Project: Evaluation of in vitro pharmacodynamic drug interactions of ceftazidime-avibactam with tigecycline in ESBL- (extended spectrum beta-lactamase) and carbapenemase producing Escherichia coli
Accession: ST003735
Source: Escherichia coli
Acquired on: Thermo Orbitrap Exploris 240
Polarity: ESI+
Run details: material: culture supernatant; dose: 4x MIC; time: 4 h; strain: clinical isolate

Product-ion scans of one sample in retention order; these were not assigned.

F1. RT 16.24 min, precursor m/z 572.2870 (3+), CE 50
++, 15-50%: [283.567, 757.342, 1148.092]
+++, above 50% of base peak: [228.403, 228.432]

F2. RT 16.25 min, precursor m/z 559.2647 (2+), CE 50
+, below 15%: [123.390, 130.087, 146.925, 311.308, 341.626, 390.545, 672.085, 691.642]
++, 15-50%: [228.439]
+++, above 50% of base peak: [228.407]

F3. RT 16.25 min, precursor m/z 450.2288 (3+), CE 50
++, 15-50%: [219.971, 226.002, 257.662, 507.012, 565.532, 659.927, 1078.084]
+++, above 50% of base peak: [228.401, 228.433]

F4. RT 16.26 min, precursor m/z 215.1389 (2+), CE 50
+, below 15%: [72.081, 215.139, 228.418]
+++, above 50% of base peak: [70.065]

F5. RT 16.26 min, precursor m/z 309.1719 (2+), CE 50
+, below 15%: [84.045, 102.055, 255.476, 362.215]
++, 15-50%: [70.065, 175.119, 432.219]
+++, above 50% of base peak: [84.081, 129.102, 228.417]

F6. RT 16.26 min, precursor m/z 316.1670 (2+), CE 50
+, below 15%: [72.081, 93.134, 94.240, 94.499, 129.265]
++, 15-50%: [70.065]
+++, above 50% of base peak: [228.417]

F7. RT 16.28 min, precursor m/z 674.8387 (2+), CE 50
+, below 15%: [227.246, 311.884, 568.279]
++, 15-50%: [171.076, 197.104, 483.244, 868.434]
+++, above 50% of base peak: [228.417, 674.839]

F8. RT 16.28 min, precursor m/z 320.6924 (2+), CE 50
+, below 15%: [121.961, 125.100, 264.464, 381.644, 507.522]
++, 15-50%: [129.102, 228.408]
+++, above 50% of base peak: [84.081, 110.071]

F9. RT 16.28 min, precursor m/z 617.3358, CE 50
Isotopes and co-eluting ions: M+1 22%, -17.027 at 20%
++, 15-50%: [156.989]
+++, above 50% of base peak: [70.065, 84.081, 129.103, 617.338]

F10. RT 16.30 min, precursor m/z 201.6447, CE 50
++, 15-50%: [51.366, 70.065, 85.253, 176.343]
+++, above 50% of base peak: [72.081, 84.081]

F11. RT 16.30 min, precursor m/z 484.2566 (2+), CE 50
++, 15-50%: [113.854, 135.862, 149.994, 187.108, 226.045, 228.448, 403.018, 484.262]
+++, above 50% of base peak: [228.425]

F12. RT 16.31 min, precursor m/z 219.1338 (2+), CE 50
+, below 15%: [52.964, 59.458, 72.081, 250.002, 273.443]
++, 15-50%: [60.044, 74.060, 86.096, 228.439]
+++, above 50% of base peak: [228.407]

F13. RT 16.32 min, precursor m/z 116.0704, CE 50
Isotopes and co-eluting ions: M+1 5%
++, 15-50%: [116.071]
+++, above 50% of base peak: [70.065]

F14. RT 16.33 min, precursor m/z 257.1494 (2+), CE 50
+, below 15%: [58.326, 70.065, 80.964, 83.256, 126.055]
++, 15-50%: [84.081, 98.060]
+++, above 50% of base peak: [98.096, 228.417]

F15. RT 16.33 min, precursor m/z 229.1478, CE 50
+, below 15%: [84.081]
+++, above 50% of base peak: [70.065]

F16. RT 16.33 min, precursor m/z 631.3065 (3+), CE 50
+, below 15%: [157.763, 185.412, 228.391, 512.496, 660.337, 667.334, 670.043, 876.178, 982.441]
+++, above 50% of base peak: [228.417]

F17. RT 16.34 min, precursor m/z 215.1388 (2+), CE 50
+, below 15%: [72.081, 132.065, 215.140, 228.426]
+++, above 50% of base peak: [70.065]

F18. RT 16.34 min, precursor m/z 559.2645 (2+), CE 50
+, below 15%: [255.284]
++, 15-50%: [228.439]
+++, above 50% of base peak: [228.408]

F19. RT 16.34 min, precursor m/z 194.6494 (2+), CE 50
+, below 15%: [64.477, 272.787]
++, 15-50%: [70.065, 86.096, 115.843, 228.406, 228.436, 232.351, 380.566]
+++, above 50% of base peak: [84.081]

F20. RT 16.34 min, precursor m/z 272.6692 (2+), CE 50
+, below 15%: [98.517, 129.585, 191.635, 197.105, 369.682]
++, 15-50%: [60.056, 72.081, 84.081, 228.429]
+++, above 50% of base peak: [70.065]

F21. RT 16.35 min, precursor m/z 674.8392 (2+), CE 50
++, 15-50%: [143.080, 235.570, 727.403]
+++, above 50% of base peak: [228.400, 228.433, 674.838]

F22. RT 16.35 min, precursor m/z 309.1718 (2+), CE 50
+, below 15%: [100.947, 106.835, 168.939, 175.118]
++, 15-50%: [70.065, 102.055, 432.221]
+++, above 50% of base peak: [84.081, 129.102, 228.412]

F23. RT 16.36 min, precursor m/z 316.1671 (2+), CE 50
+, below 15%: [91.425, 94.807, 115.087, 142.294, 197.101, 197.800, 228.440, 358.171]
++, 15-50%: [70.065]
+++, above 50% of base peak: [228.410]

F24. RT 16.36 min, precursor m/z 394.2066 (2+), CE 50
++, 15-50%: [91.300, 126.308, 150.950, 164.794, 174.927, 194.655, 292.671]
+++, above 50% of base peak: [84.081, 228.402, 228.431]

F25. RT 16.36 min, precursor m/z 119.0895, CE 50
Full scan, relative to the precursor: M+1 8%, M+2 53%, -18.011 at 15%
+++, above 50% of base peak: [56.535, 68.287, 73.084]

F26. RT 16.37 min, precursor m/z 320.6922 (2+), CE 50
+, below 15%: [93.045, 109.456, 152.003, 169.172, 221.648]
++, 15-50%: [95.818, 129.102]
+++, above 50% of base peak: [84.081, 110.071, 228.425]

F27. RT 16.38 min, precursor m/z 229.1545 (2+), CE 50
+, below 15%: [84.081, 86.097, 229.155]
+++, above 50% of base peak: [70.065]

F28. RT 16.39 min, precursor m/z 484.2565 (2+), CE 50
++, 15-50%: [187.108, 228.397, 256.664, 484.254]
+++, above 50% of base peak: [228.424]

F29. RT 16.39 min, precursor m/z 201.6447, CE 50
++, 15-50%: [84.003, 189.096]
+++, above 50% of base peak: [70.065, 72.081, 84.081]

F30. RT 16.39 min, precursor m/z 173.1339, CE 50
++, 15-50%: [60.056, 60.081, 70.065]
+++, above 50% of base peak: [84.081]

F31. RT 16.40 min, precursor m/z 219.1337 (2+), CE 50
++, 15-50%: [53.559, 55.682, 60.044, 72.081, 74.060, 84.081, 86.097, 258.308, 346.353]
+++, above 50% of base peak: [228.410]

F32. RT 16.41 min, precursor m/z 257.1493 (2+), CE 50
+, below 15%: [115.402, 144.110, 327.308, 330.114]
++, 15-50%: [70.065, 84.081, 98.060, 228.402, 228.435]
+++, above 50% of base peak: [98.096]

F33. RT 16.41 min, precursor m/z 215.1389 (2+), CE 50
+, below 15%: [72.081, 215.139, 228.416]
+++, above 50% of base peak: [70.065]

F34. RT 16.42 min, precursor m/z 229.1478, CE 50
+, below 15%: [84.081]
+++, above 50% of base peak: [70.065]

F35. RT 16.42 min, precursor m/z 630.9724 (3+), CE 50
++, 15-50%: [164.812, 291.228, 667.328, 887.028]
+++, above 50% of base peak: [228.403, 228.435]

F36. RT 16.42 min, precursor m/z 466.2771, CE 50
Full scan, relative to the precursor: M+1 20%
++, 15-50%: [55.781, 65.845, 72.642, 114.672, 228.392, 228.465]
+++, above 50% of base peak: [70.065, 84.081, 228.413]

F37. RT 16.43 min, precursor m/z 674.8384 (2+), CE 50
+, below 15%: [231.081, 263.215]
++, 15-50%: [161.304, 674.838]
+++, above 50% of base peak: [228.412]

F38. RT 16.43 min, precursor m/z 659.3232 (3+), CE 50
++, 15-50%: [171.665, 414.452, 452.368, 484.010, 633.436, 1940.540]
+++, above 50% of base peak: [228.402, 228.431]

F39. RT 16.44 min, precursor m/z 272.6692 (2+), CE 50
++, 15-50%: [82.243, 84.081, 85.166, 148.075, 228.436, 369.898, 413.623]
+++, above 50% of base peak: [70.065, 228.404]

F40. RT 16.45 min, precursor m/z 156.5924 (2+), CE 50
+, below 15%: [60.056, 82.053, 93.045, 111.075, 116.071, 175.119, 228.428]
++, 15-50%: [70.065, 83.060]
+++, above 50% of base peak: [110.071]

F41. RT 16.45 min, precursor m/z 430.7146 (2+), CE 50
++, 15-50%: [94.998, 329.767, 643.280]
+++, above 50% of base peak: [228.404]

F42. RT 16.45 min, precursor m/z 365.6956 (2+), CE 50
+, below 15%: [107.541, 356.112]
++, 15-50%: [84.081, 115.696, 129.103, 412.046, 463.496]
+++, above 50% of base peak: [228.417]

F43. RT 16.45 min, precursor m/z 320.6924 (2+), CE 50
++, 15-50%: [85.209]
+++, above 50% of base peak: [84.081, 110.071, 228.418]

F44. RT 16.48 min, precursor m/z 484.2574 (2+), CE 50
++, 15-50%: [147.095, 182.773, 226.542, 346.076, 381.135]
+++, above 50% of base peak: [228.407, 528.264]

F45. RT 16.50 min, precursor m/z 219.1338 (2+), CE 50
+, below 15%: [53.918, 72.081, 84.150, 111.503, 282.729]
++, 15-50%: [60.044, 74.060, 84.081, 86.096]
+++, above 50% of base peak: [228.422]

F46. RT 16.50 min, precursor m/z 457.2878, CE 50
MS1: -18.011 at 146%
+, below 15%: [224.098]
++, 15-50%: [70.065, 457.281]
+++, above 50% of base peak: [228.418]

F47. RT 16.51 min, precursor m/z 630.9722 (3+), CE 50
+, below 15%: [608.408, 1166.910]
+++, above 50% of base peak: [228.417]

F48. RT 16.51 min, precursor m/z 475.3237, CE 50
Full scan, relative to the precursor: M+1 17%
+, below 15%: [157.962, 334.300]
++, 15-50%: [129.103]
+++, above 50% of base peak: [84.081]

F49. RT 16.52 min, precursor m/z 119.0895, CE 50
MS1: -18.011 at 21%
++, 15-50%: [49.470, 57.586, 57.674]
+++, above 50% of base peak: [58.319, 60.864, 73.084]

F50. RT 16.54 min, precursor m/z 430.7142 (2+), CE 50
+, below 15%: [129.777, 162.485, 232.142, 824.938]
+++, above 50% of base peak: [228.400, 228.432]

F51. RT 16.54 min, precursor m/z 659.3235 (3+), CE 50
++, 15-50%: [155.160, 471.160, 764.766, 880.595, 1211.112, 1380.895]
+++, above 50% of base peak: [228.403, 228.435]

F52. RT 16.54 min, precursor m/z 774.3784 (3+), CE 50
++, 15-50%: [306.609, 1304.341]
+++, above 50% of base peak: [228.411]

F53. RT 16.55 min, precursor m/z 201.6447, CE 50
+++, above 50% of base peak: [70.065, 84.081, 175.900, 192.998]

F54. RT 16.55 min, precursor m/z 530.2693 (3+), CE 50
++, 15-50%: [180.648, 197.924]
+++, above 50% of base peak: [228.383, 228.396, 228.432, 228.454, 281.564, 315.652, 491.263]

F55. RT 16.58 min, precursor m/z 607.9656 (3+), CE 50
++, 15-50%: [228.376, 228.447, 706.842]
+++, above 50% of base peak: [228.428]

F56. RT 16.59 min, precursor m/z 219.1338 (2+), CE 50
++, 15-50%: [72.081, 88.762, 127.185, 171.439, 303.278]
+++, above 50% of base peak: [60.044, 74.060, 84.081, 86.097, 228.421]

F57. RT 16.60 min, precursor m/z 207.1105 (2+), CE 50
++, 15-50%: [60.462, 82.692, 84.081, 85.304, 102.055, 121.037, 228.404, 228.435]
+++, above 50% of base peak: [84.045, 110.071]

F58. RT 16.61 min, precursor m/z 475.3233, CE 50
++, 15-50%: [94.967, 131.088, 132.878, 298.905]
+++, above 50% of base peak: [84.081]

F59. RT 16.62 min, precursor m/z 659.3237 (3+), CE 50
++, 15-50%: [176.090, 182.563, 261.581, 854.914, 912.429]
+++, above 50% of base peak: [228.406, 911.442, 911.957]

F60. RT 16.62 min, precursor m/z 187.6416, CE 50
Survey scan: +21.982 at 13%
++, 15-50%: [48.017, 70.065, 118.083]
+++, above 50% of base peak: [84.081]

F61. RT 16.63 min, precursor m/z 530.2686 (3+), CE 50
+, below 15%: [177.830, 228.442, 264.021]
+++, above 50% of base peak: [228.410]

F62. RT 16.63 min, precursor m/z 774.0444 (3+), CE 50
++, 15-50%: [169.079, 204.357, 746.880, 752.712, 753.044, 756.586]
+++, above 50% of base peak: [228.417]

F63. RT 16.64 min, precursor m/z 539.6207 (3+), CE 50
++, 15-50%: [198.039, 372.301, 479.265]
+++, above 50% of base peak: [228.397, 228.426]

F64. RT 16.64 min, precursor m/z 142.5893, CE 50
++, 15-50%: [43.067, 87.559, 129.251, 129.416]
+++, above 50% of base peak: [70.065, 110.071]

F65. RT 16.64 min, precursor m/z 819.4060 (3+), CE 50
+, below 15%: [402.133, 544.930]
++, 15-50%: [172.206, 199.757, 679.064, 1236.237]
+++, above 50% of base peak: [228.418]

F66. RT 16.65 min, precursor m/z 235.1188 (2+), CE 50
++, 15-50%: [70.065, 70.393, 74.993, 122.179, 174.425, 228.399, 328.111]
+++, above 50% of base peak: [110.071, 228.431, 235.119]

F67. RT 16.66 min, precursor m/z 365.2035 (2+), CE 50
++, 15-50%: [84.081, 96.859, 260.224, 336.117]
+++, above 50% of base peak: [228.399, 228.431]

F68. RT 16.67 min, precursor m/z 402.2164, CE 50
++, 15-50%: [193.986]
+++, above 50% of base peak: [70.065, 84.081, 129.103]

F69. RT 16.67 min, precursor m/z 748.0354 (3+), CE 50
++, 15-50%: [185.330, 273.341, 349.283, 1232.538]
+++, above 50% of base peak: [228.404, 228.433]

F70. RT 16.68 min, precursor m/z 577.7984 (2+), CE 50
++, 15-50%: [127.086, 129.102, 144.464, 154.452, 278.402, 448.070, 856.128]
+++, above 50% of base peak: [228.399, 228.430]

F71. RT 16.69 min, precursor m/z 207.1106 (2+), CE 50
+, below 15%: [56.049, 79.290, 83.060, 97.723, 181.083, 228.441]
++, 15-50%: [84.044, 84.081]
+++, above 50% of base peak: [110.071, 228.410]

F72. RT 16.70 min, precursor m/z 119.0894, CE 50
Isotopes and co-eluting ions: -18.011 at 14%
+++, above 50% of base peak: [60.310, 63.350, 66.024, 73.084, 97.167, 103.054]

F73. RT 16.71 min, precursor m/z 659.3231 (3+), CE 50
+, below 15%: [240.528, 270.988, 445.924, 497.741, 911.931]
++, 15-50%: [228.398]
+++, above 50% of base peak: [228.430]

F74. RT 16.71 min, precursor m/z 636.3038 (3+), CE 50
+, below 15%: [268.379, 687.186, 841.300]
++, 15-50%: [158.585, 455.497, 820.847, 1166.326]
+++, above 50% of base peak: [228.411]

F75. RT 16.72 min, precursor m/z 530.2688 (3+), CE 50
+++, above 50% of base peak: [160.849, 228.377, 228.451, 281.325, 374.619, 661.574, 869.963]

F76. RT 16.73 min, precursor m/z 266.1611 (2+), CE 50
+, below 15%: [59.005, 76.076, 154.157]
++, 15-50%: [70.065, 84.081, 143.546, 228.401, 228.433]
+++, above 50% of base peak: [110.071]

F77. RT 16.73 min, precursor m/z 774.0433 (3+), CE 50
++, 15-50%: [208.325, 421.457, 623.902, 752.718, 1085.193, 1266.548, 1969.127, 2160.422]
+++, above 50% of base peak: [228.423]

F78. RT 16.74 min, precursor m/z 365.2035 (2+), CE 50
++, 15-50%: [92.933, 98.311, 115.086, 228.400, 275.475, 697.821]
+++, above 50% of base peak: [84.081, 127.087, 228.427, 447.230]

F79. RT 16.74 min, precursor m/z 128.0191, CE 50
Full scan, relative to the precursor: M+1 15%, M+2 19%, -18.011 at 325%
++, 15-50%: [55.054, 70.065]
+++, above 50% of base peak: [82.065, 100.076]

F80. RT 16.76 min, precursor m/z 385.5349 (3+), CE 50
++, 15-50%: [228.440]
+++, above 50% of base peak: [228.409]

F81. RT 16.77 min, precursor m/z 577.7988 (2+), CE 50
+++, above 50% of base peak: [228.422, 266.472, 504.285]

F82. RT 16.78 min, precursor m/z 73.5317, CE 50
+, below 15%: [41.589, 45.875, 48.635, 64.255]
++, 15-50%: [54.955, 56.058]
+++, above 50% of base peak: [56.050, 57.034]

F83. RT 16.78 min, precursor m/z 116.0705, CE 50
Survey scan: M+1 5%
++, 15-50%: [116.071]
+++, above 50% of base peak: [70.065]

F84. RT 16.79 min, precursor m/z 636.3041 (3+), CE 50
++, 15-50%: [282.621, 738.361, 897.379]
+++, above 50% of base peak: [228.407, 228.433, 675.335, 1314.812]

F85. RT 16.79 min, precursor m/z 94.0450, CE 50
+, below 15%: [82.013]
+++, above 50% of base peak: [62.024, 71.029]

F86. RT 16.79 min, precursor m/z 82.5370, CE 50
+++, above 50% of base peak: [43.921, 44.718]

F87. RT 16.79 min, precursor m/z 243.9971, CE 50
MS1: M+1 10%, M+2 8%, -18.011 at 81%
++, 15-50%: [56.794, 84.081, 93.795, 178.654, 211.231, 235.301]
+++, above 50% of base peak: [70.065, 228.400, 228.433]

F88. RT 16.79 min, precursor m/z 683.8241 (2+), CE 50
++, 15-50%: [153.436, 1119.945]
+++, above 50% of base peak: [228.407]

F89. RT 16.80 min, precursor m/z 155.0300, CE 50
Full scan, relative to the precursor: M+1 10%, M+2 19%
++, 15-50%: [49.028]
+++, above 50% of base peak: [44.931, 62.966, 84.081, 86.009, 86.097, 127.122]

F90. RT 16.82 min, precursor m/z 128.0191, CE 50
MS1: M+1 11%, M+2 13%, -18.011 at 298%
+, below 15%: [43.892, 56.049]
++, 15-50%: [84.044]
+++, above 50% of base peak: [84.081]

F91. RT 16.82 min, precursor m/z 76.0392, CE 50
+++, above 50% of base peak: [59.068]

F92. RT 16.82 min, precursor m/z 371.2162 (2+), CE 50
++, 15-50%: [83.892, 110.071, 152.357, 198.129, 669.740]
+++, above 50% of base peak: [84.081, 228.410]

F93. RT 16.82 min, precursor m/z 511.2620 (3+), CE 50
+++, above 50% of base peak: [152.640, 156.128, 163.007, 228.372, 228.433, 228.452, 364.505, 621.322, 927.248, 1441.461]

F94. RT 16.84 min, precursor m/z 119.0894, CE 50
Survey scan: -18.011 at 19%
+++, above 50% of base peak: [59.653, 73.084, 75.604]

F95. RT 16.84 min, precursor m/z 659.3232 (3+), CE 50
+, below 15%: [228.442, 322.224, 516.700, 911.444]
+++, above 50% of base peak: [228.410]

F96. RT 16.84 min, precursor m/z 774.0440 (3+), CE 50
++, 15-50%: [228.360, 228.489, 586.739, 885.102, 1360.920, 1367.997]
+++, above 50% of base peak: [228.417]

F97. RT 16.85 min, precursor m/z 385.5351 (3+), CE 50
+, below 15%: [248.960]
++, 15-50%: [150.012, 168.792, 243.542, 817.731, 1028.975]
+++, above 50% of base peak: [228.410]

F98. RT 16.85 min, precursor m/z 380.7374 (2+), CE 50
++, 15-50%: [100.728, 153.228, 170.011, 187.419, 228.425, 402.308, 576.103]
+++, above 50% of base peak: [84.081]

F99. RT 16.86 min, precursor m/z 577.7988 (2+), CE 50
+, below 15%: [480.763, 729.908, 953.415]
++, 15-50%: [127.086]
+++, above 50% of base peak: [228.425]

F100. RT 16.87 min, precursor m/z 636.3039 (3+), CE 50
++, 15-50%: [468.540, 610.496, 632.329]
+++, above 50% of base peak: [228.406, 641.474, 1805.676]

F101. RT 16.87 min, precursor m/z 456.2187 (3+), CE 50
++, 15-50%: [179.982, 669.268, 833.928, 999.822, 1088.224, 1209.336, 1220.091, 1313.557]
+++, above 50% of base peak: [228.422, 1182.510]

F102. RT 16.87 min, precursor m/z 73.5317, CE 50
++, 15-50%: [43.595, 44.496]
+++, above 50% of base peak: [56.049, 56.058, 57.033]

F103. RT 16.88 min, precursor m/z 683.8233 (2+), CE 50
++, 15-50%: [177.669, 353.146, 358.031, 486.252, 960.504, 970.507]
+++, above 50% of base peak: [143.081, 228.412, 485.744, 517.736]

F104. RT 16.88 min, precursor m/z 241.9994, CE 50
++, 15-50%: [85.040, 96.081, 112.076, 113.003, 113.107, 237.833]
+++, above 50% of base peak: [84.081, 86.096, 141.103, 225.160]

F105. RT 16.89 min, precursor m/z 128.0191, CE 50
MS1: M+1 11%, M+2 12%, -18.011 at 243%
++, 15-50%: [55.054, 70.065, 100.076]
+++, above 50% of base peak: [82.065]

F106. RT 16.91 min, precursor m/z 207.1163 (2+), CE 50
+, below 15%: [51.090, 57.594, 95.060, 117.973, 156.728]
++, 15-50%: [70.065, 74.060]
+++, above 50% of base peak: [110.071, 228.398, 228.431]

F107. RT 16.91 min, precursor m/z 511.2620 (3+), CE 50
++, 15-50%: [168.081, 202.014, 420.690, 468.237, 587.298, 671.729, 1261.287]
+++, above 50% of base peak: [228.399, 228.431]

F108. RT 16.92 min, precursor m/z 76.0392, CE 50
+++, above 50% of base peak: [59.068]

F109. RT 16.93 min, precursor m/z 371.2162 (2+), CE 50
+, below 15%: [123.126, 184.714, 274.934, 282.781]
++, 15-50%: [93.976, 110.071, 129.103]
+++, above 50% of base peak: [84.081, 228.413]

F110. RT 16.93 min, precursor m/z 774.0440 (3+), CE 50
+, below 15%: [267.932, 282.931, 385.698, 649.186, 704.344, 896.736, 1097.026]
++, 15-50%: [1799.292, 2078.265]
+++, above 50% of base peak: [228.417]

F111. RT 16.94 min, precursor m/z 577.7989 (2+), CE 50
++, 15-50%: [131.739, 854.422]
+++, above 50% of base peak: [228.429]

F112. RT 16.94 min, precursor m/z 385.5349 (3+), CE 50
++, 15-50%: [145.582]
+++, above 50% of base peak: [228.401, 228.433]

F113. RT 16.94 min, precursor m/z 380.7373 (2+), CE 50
++, 15-50%: [79.828, 79.954, 91.716, 129.102, 212.420, 347.521, 415.539, 445.653]
+++, above 50% of base peak: [84.081, 228.416]

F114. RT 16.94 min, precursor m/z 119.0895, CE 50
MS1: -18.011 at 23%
+++, above 50% of base peak: [43.625, 65.115, 73.084, 112.027]

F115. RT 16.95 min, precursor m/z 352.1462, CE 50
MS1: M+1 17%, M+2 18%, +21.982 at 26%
++, 15-50%: [88.058, 157.932]
+++, above 50% of base peak: [228.404, 228.435]

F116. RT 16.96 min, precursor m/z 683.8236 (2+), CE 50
++, 15-50%: [143.081, 261.961, 517.748, 702.252, 1174.036]
+++, above 50% of base peak: [143.118, 228.408, 485.753, 573.289]

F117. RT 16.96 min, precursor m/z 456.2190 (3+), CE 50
++, 15-50%: [845.956]
+++, above 50% of base peak: [228.410]

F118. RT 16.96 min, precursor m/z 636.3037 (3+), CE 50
++, 15-50%: [253.813]
+++, above 50% of base peak: [228.409]
